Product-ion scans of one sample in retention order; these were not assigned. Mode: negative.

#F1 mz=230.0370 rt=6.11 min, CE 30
[41.999 11]|[61.987 100]|[102.054 8]|[122.964 8]|[127.048 22]|[145.060 14]|[151.020 28]|[167.039 15]|[168.045 50]|[189.944 11]

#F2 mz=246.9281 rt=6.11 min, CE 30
[59.014 100]|[141.019 4]|[166.945 5]

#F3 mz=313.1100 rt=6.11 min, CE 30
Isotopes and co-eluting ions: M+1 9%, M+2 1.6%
[100.970 3]|[127.049 48]|[128.038 11]|[145.061 72]|[162.959 39]|[166.939 29]|[167.043 100]|[188.938 92]|[206.930 6]|[207.035 45]|[228.919 17]|[255.973 4]|[272.910 45]

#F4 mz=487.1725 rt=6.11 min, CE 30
[59.014 14]|[145.054 22]|[145.067 17]|[241.003 58]|[322.950 100]

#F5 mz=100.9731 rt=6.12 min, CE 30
[60.994 100]

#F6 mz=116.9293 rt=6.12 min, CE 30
[76.970 6]|[99.925 100]

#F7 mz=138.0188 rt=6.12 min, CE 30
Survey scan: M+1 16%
[108.018 100]

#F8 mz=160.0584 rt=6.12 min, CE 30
[59.021 100]

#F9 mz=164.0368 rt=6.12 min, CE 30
[62.990 100]

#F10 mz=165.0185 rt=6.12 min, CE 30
[59.014 100]

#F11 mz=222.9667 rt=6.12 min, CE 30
[59.014 100]

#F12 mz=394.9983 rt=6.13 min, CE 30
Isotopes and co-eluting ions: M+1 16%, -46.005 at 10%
[59.014 14]|[145.060 24]|[162.957 14]|[167.038 14]|[188.937 88]|[207.037 40]|[270.937 63]|[272.904 82]|[273.008 100]|[288.887 87]|[312.904 97]|[350.849 21]

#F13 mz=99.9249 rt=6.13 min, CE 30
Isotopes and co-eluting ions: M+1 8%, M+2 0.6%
[60.017 100]

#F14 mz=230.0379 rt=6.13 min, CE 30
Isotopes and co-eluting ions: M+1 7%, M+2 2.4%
[41.997 3]|[45.996 3]|[60.994 4]|[61.989 100]|[122.967 6]|[127.053 31]|[145.061 9]|[151.014 12]|[168.044 3]

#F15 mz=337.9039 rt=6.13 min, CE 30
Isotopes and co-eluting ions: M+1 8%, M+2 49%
[248.979 100]

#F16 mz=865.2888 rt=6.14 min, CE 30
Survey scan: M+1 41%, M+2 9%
[719.219 100]|[719.284 2]

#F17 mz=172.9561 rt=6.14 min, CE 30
[59.970 5]|[76.970 13]|[136.936 100]|[154.945 10]

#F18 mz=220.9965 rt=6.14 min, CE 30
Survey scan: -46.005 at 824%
[59.012 100]

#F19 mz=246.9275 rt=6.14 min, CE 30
[59.014 100]|[166.947 21]|[206.946 25]

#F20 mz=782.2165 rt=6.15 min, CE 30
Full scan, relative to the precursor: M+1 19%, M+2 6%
[61.987 9]|[61.995 2]|[782.207 100]

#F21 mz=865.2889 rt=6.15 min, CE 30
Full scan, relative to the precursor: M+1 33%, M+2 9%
[145.061 5]|[719.225 100]|[719.286 2]|[719.336 3]|[865.301 4]

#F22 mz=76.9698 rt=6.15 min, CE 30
[59.968 100]|[76.969 43]

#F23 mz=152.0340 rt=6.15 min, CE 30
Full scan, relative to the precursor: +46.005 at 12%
[41.014 100]

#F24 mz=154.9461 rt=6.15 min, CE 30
[59.014 100]|[76.970 3]

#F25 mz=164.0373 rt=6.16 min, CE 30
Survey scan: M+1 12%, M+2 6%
[47.969 100]

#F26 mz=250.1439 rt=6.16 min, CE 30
[218.117 100]|[235.123 35]

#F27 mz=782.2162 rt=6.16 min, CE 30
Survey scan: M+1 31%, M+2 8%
[61.989 11]|[719.225 6]|[722.239 12]|[782.221 100]

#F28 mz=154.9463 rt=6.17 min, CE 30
[59.014 100]|[76.973 4]|[136.935 4]

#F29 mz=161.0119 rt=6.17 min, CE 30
[45.000 22]|[59.014 100]

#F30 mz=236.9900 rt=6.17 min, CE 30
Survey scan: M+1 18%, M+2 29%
[59.015 30]|[114.969 13]|[116.924 17]|[158.956 100]

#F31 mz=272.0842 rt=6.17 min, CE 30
[74.028 10]|[104.033 34]|[127.051 25]|[145.060 100]

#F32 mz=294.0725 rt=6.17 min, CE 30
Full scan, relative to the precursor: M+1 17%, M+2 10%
[97.031 16]|[109.029 34]|[112.044 34]|[154.020 67]|[236.019 100]

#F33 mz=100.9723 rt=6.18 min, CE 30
[56.996 26]|[60.994 100]

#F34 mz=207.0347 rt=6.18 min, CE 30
[59.015 32]|[100.975 71]|[136.041 49]|[167.041 100]

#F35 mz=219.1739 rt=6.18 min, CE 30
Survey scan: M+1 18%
[59.014 15]|[219.171 100]

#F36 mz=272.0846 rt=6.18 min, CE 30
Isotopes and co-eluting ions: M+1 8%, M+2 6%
[74.023 23]|[104.035 9]|[127.052 59]|[145.065 100]

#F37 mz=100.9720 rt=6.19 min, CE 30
[41.006 23]|[60.995 100]

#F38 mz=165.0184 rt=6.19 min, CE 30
[59.015 100]|[121.024 18]

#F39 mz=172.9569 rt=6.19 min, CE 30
[76.971 22]|[131.091 3]|[136.938 100]|[154.942 7]

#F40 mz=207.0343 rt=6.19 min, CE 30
[56.999 100]|[100.969 100]

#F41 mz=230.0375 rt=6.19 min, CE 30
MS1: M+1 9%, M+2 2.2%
[41.999 3]|[61.988 100]|[74.027 2]|[84.044 5]|[127.050 15]|[128.034 9]|[145.063 5]|[151.016 5]|[168.042 4]

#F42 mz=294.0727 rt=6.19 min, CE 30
[97.031 32]|[109.029 85]|[136.987 13]|[236.015 100]|[236.027 50]

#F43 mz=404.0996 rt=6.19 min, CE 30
[61.988 100]|[145.070 18]

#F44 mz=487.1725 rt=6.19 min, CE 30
[81.037 2]|[89.021 3]|[101.023 2]|[113.025 3]|[119.032 6]|[127.053 8]|[145.060 100]|[161.042 12]|[179.051 11]|[221.060 13]

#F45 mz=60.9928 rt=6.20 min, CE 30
[60.995 100]

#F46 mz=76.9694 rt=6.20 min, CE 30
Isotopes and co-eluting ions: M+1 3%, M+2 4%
[59.968 100]|[76.970 100]

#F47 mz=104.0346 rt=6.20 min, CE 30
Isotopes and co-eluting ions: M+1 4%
[74.023 100]

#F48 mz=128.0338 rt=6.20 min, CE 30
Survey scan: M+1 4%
[45.995 100]

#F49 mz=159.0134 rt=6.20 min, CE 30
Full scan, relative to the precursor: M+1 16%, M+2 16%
[58.832 5]|[59.014 100]

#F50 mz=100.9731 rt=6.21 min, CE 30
[60.995 100]

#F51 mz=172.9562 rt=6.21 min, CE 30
[76.973 7]|[136.937 100]|[154.947 8]|[154.953 7]

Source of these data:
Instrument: ABI Sciex 6600 TripleTOF
Sample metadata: method: HILIC, negative mode; run type: pooled QC; chromatography: HILIC; ACQUITY UPLC BEH Amide (100 x 2.1mm,1.7um); material: Holobiont; sample source: holobiont
Study: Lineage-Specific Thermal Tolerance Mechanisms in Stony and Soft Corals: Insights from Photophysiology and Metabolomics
